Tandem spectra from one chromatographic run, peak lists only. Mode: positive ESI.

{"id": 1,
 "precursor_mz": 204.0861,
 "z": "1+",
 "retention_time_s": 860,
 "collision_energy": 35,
 "data": [[143.9367,100],[167.9392,96],[125.9268,65],[186.0668,64],[114.0145,51],[156.0417,26],[138.0759,22],[144.9749,19],[95.9154,10],[127.0234,9],[149.9972,7],[186.9664,7],[162.1902,6],[83.9522,5]]}

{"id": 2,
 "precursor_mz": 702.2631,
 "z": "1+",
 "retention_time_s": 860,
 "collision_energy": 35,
 "data": [[675.3333,100],[690.6203,68],[636.7095,68],[539.8763,61],[612.4300,60],[570.3520,58],[481.0920,55],[531.1434,37],[342.7646,27],[643.6887,27],[420.0754,23],[449.4261,23],[670.4243,22],[354.2656,19],[377.9664,18],[523.1924,18],[567.3797,14],[528.4556,10],[638.4565,10],[621.5403,9]]}

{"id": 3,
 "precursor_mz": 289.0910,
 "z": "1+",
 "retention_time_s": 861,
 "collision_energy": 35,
 "data": [[271.0086,100],[280.0513,86],[207.9029,34],[242.9922,25],[253.1144,22],[144.8861,19],[127.0444,19],[211.0393,13],[198.9593,13],[222.9494,10],[225.0421,10],[259.0612,10],[229.1223,9],[162.9440,7],[116.9949,6],[235.0734,6],[241.0637,5],[172.9229,5],[165.0183,5],[260.9023,5],[150.9336,5],[187.0932,5],[201.0717,4]]}

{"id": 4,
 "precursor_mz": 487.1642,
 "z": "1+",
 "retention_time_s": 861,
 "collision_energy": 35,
 "data": [[324.9494,100],[478.0427,50],[396.8655,42],[477.3358,38],[468.7538,27],[451.0761,26],[444.6570,24],[288.8099,17],[306.9628,16],[324.3349,13],[366.9728,12],[459.7497,10],[445.7697,10],[415.3517,8],[361.1896,7],[385.8265,7],[389.2989,7],[450.4532,6],[377.7387,5],[426.8808,5],[428.0116,5],[313.3762,5],[247.0542,4]]}

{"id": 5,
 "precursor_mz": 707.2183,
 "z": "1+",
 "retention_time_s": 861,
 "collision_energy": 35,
 "data": [[365.1123,100],[535.2175,10]]}

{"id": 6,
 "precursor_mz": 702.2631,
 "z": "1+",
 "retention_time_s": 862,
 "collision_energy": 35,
 "data": [[684.5047,100],[519.4668,95],[462.1151,95],[688.0639,73],[419.3236,61],[510.3819,56],[603.4640,55],[365.2114,46],[611.5353,32],[540.4046,25],[476.8043,22],[360.3248,19],[420.0639,18],[683.4565,17],[305.0209,11],[666.1143,11]]}

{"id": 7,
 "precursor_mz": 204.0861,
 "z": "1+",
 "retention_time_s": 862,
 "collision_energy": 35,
 "data": [[167.9599,100],[143.9729,95],[186.0141,73],[125.9498,62],[113.9049,56],[138.0310,23],[156.0367,22],[145.0237,16],[95.9152,14],[126.9529,13],[161.9910,8],[187.0176,7],[149.9785,6],[83.9076,4]]}

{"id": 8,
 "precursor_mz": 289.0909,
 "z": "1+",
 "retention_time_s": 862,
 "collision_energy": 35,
 "data": [[270.9991,100],[280.0309,54],[253.0211,39],[243.1091,19],[208.0669,18],[144.9351,12],[199.0448,12],[211.0550,11],[127.0534,11],[240.9064,10],[229.1092,9],[162.9261,7],[261.0866,7],[259.0040,6],[223.1270,6],[207.1217,5],[200.1461,5],[169.1040,5],[235.0954,5],[225.0148,5],[202.9680,5]]}

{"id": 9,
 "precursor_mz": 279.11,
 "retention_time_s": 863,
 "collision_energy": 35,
 "data": [[260.9099,100],[242.8984,65],[164.9389,27],[225.0432,27],[219.0293,24],[231.0341,15],[233.1427,7],[195.1285,6],[251.2177,5],[200.8337,5],[207.0421,4]]}

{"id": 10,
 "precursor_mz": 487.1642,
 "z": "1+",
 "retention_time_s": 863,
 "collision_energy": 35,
 "data": [[325.1576,100],[451.0030,64],[477.3210,26],[289.0952,21],[468.4311,18],[270.9600,17],[397.0381,16],[405.6649,12],[469.3335,12],[459.5118,6],[475.4567,5],[478.0609,5],[229.0994,4],[282.2841,4],[456.3869,4]]}

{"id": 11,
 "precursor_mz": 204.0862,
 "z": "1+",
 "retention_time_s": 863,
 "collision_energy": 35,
 "data": [[168.0439,100],[143.9374,94],[185.9812,63],[125.9420,58],[114.0060,51],[137.9983,28],[156.0200,27],[144.9785,21],[162.0446,14],[95.9587,11],[187.0864,9],[149.9867,8],[126.9887,8],[83.9574,6],[96.8962,6],[174.0510,5],[84.9618,4]]}

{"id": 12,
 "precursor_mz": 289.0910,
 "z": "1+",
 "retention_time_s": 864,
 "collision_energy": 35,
 "data": [[270.9920,100],[280.0828,47],[253.0529,25],[208.0031,19],[126.9918,15],[243.1403,14],[199.0759,14],[144.9207,13],[162.9322,11],[229.1189,7],[224.8740,7],[211.0441,6],[117.0106,5],[200.0733,5],[239.8882,4]]}

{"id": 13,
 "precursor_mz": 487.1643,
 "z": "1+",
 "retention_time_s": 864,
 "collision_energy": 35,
 "data": [[324.9495,100],[468.5124,20],[477.4975,19],[289.1028,19],[367.0704,17],[397.2110,15],[469.3292,15],[307.0620,11],[478.3957,8],[451.1758,8],[427.3559,7],[287.2609,7],[474.2830,7],[459.4029,6],[330.1985,4],[476.4513,4]]}

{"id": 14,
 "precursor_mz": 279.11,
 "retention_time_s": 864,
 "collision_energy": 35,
 "data": [[261.0049,100],[243.0622,43],[164.8840,36],[224.9135,24],[232.9596,18],[219.1371,17],[231.1412,15],[200.9734,7],[195.0931,6],[205.1961,6],[215.1071,5],[200.2326,5],[193.0431,4]]}

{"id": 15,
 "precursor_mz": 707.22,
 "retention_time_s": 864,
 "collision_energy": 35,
 "data": [[365.2691,100],[535.2291,15]]}

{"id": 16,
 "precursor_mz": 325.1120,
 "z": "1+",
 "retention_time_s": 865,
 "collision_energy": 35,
 "data": [[288.8838,100],[307.0358,35],[271.0543,29],[258.8344,22],[162.8750,20],[144.9610,10],[268.2022,10],[228.9866,10],[241.0579,8],[246.9588,7],[126.9746,7],[134.9452,6],[253.0377,6],[269.2748,5]]}

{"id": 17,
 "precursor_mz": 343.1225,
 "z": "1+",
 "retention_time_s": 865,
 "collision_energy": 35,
 "data": [[324.8915,100],[326.0222,10],[290.0624,8],[285.7028,5],[283.1910,5]]}

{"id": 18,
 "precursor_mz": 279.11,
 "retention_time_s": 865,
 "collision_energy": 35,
 "data": [[261.0420,100],[243.0308,30],[164.9441,25],[225.0278,21],[231.0782,16],[219.0952,12],[233.0103,10],[250.9960,7],[162.9885,5],[189.0216,5],[205.0386,4],[195.1353,4]]}

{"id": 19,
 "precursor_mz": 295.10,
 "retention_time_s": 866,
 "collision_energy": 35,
 "data": [[277.1568,100],[234.9101,33],[267.0052,18],[249.1342,15],[216.9482,14],[258.9829,14],[264.8980,14],[204.9260,14],[203.2086,8],[247.0261,8],[174.9890,8],[253.0022,7],[218.9943,6],[231.1759,5],[276.0034,5],[238.1884,5],[223.0157,4],[250.2376,4]]}

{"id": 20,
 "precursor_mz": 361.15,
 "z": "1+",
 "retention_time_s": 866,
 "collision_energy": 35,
 "data": [[325.9712,100],[343.9094,78],[343.0017,45],[325.2556,38],[307.7336,28],[290.0966,13],[271.0602,9],[306.6673,6],[217.1004,5]]}

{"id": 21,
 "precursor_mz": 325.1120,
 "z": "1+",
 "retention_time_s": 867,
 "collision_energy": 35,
 "data": [[288.9139,100],[306.9999,28],[271.0468,24],[258.7543,18],[162.8029,18],[268.1540,11],[228.9653,9],[240.8485,9],[252.9809,7],[145.0172,7],[126.9126,6],[247.0041,6],[269.2115,5],[134.9512,4]]}

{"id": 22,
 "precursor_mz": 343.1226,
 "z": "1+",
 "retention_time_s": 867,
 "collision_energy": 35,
 "data": [[325.0106,100],[324.3755,25],[163.0368,11],[326.0658,9],[306.9593,5]]}

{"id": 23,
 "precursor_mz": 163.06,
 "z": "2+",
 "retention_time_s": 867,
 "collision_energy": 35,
 "data": [[144.8620,100],[116.9186,88],[134.8418,63],[126.9030,9],[114.9082,9],[102.7381,5]]}

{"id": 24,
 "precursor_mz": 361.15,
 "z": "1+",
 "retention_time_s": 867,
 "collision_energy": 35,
 "data": [[325.9152,100],[325.1453,34],[344.3890,16],[290.0018,15],[311.3781,10],[280.0434,10],[307.9703,10],[199.2346,9],[289.1760,9],[271.0402,6],[259.2650,6],[180.9964,5],[228.1276,5],[282.7504,4],[300.8939,4]]}

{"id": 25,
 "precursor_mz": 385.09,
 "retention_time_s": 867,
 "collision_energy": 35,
 "data": [[367.1829,100],[325.0353,74],[294.9332,72],[349.1022,38],[276.8025,24],[336.9510,10],[306.9104,10],[259.1033,8],[281.0537,6],[330.9809,5],[265.0081,4]]}

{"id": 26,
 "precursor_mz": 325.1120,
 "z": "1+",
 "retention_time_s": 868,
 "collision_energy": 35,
 "data": [[288.8928,100],[307.0875,32],[271.0469,24],[162.7938,20],[258.7471,20],[268.1651,13],[228.9764,10],[240.9936,9],[144.9187,9],[126.9726,9],[252.8605,8],[246.9861,6],[217.0014,5],[135.0462,5],[269.2877,5]]}

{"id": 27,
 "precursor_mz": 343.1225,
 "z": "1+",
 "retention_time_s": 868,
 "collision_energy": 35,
 "data": [[325.0502,100],[324.4009,32],[306.7014,15],[297.0760,10],[325.9538,9],[298.8072,5],[275.2293,4]]}

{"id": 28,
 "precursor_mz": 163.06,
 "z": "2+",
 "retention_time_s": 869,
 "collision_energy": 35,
 "data": [[144.9179,100],[116.8911,86],[134.7975,60],[126.8942,9],[114.8849,7],[96.9340,5],[102.9379,4]]}

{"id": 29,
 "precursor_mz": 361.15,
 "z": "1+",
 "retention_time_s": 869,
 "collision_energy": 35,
 "data": [[343.3727,100],[326.0081,60],[325.3330,30],[342.6539,22],[301.2286,16],[315.3369,14],[354.9422,9],[289.7640,8],[313.1680,7],[314.0859,7],[319.0303,7],[181.1102,6],[341.0449,5],[131.9772,5],[199.1328,4],[273.0692,4],[351.7697,4],[227.0993,4],[278.0243,4]]}

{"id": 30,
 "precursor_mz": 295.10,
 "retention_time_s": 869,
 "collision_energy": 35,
 "data": [[277.0398,100],[216.9479,37],[258.9604,37],[205.0202,18],[235.0383,14],[162.9165,11],[214.2199,7],[249.0926,6],[240.8889,6],[187.0002,5],[264.8724,5],[197.0449,5],[198.9081,4],[180.9954,4]]}

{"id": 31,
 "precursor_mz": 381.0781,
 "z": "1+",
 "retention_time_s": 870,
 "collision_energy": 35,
 "data": [[363.0787,100],[219.0052,68],[362.1486,52],[291.2422,48],[201.0699,39],[334.8433,29],[308.3174,27],[321.0091,23],[248.8252,13],[264.8932,11],[336.9025,10],[299.3506,8],[331.3622,8],[195.0658,7],[316.6747,6],[140.9538,6],[364.3040,6],[345.2133,5],[373.6762,5],[165.1376,5],[234.9226,4]]}

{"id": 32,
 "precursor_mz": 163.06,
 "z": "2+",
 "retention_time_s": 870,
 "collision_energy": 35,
 "data": [[144.9024,100],[116.8803,83],[134.8975,48],[126.8798,13],[102.8371,7],[114.9671,6]]}

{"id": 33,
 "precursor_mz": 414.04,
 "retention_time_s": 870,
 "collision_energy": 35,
 "data": [[323.9993,100],[396.2272,47],[294.1070,27],[354.1420,12],[395.3194,11],[378.1231,10],[365.8142,9],[367.1225,4]]}

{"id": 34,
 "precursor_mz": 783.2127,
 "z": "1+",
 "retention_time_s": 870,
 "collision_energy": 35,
 "data": [[739.4073,100],[697.9658,39],[594.0321,32],[579.2457,30],[764.5347,23],[765.4445,21],[701.9319,11]]}

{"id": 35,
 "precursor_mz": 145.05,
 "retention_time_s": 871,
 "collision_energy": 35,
 "data": [[126.8524,100],[98.9663,15]]}

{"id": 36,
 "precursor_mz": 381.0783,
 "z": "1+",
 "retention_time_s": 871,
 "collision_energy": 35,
 "data": [[219.1207,100],[200.9285,95],[371.8984,76],[363.2440,68],[362.1882,43],[327.2513,41],[249.2175,33],[344.8440,26],[247.2898,26],[291.1354,22],[195.1385,22],[308.9464,20],[321.1736,15],[232.1898,14],[250.9396,11],[140.9285,11],[311.8381,9],[352.3391,9],[238.1857,9],[311.1611,9],[183.1526,8],[262.9349,7],[230.0760,7],[351.2882,6],[343.1402,6],[319.0899,6],[172.8787,5],[335.3320,5],[281.0996,5],[234.7691,5],[284.0281,5],[298.0827,4]]}

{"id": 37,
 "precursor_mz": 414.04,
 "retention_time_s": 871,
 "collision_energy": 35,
 "data": [[323.9851,100],[396.0918,43],[293.9834,23],[354.0220,14],[378.1726,9],[365.8640,6]]}

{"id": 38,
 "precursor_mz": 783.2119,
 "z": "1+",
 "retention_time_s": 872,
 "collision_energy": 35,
 "data": [[701.7601,100],[773.4881,82],[764.2795,61],[435.4599,45],[461.2573,42],[604.6506,35],[441.1038,21],[355.3099,13],[579.4107,10]]}

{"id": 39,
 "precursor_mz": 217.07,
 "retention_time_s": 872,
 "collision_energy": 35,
 "data": [[198.9610,100],[169.0512,66],[181.0356,27],[188.9987,4],[138.9344,4]]}

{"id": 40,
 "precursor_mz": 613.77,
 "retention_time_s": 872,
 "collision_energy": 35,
 "data": [[443.0598,100],[523.2825,51],[596.4564,19],[553.2982,18],[432.9463,14],[595.0471,8],[397.2877,7],[271.0702,6],[570.4089,5],[522.1959,4],[356.9396,4]]}

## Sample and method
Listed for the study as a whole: food metagenome, blank sample
Mass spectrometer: LTQ-FT (Thermo Fisher Scientific)
Sample: organism: food metagenome; food: Lactic acid bacteria beverages
Project: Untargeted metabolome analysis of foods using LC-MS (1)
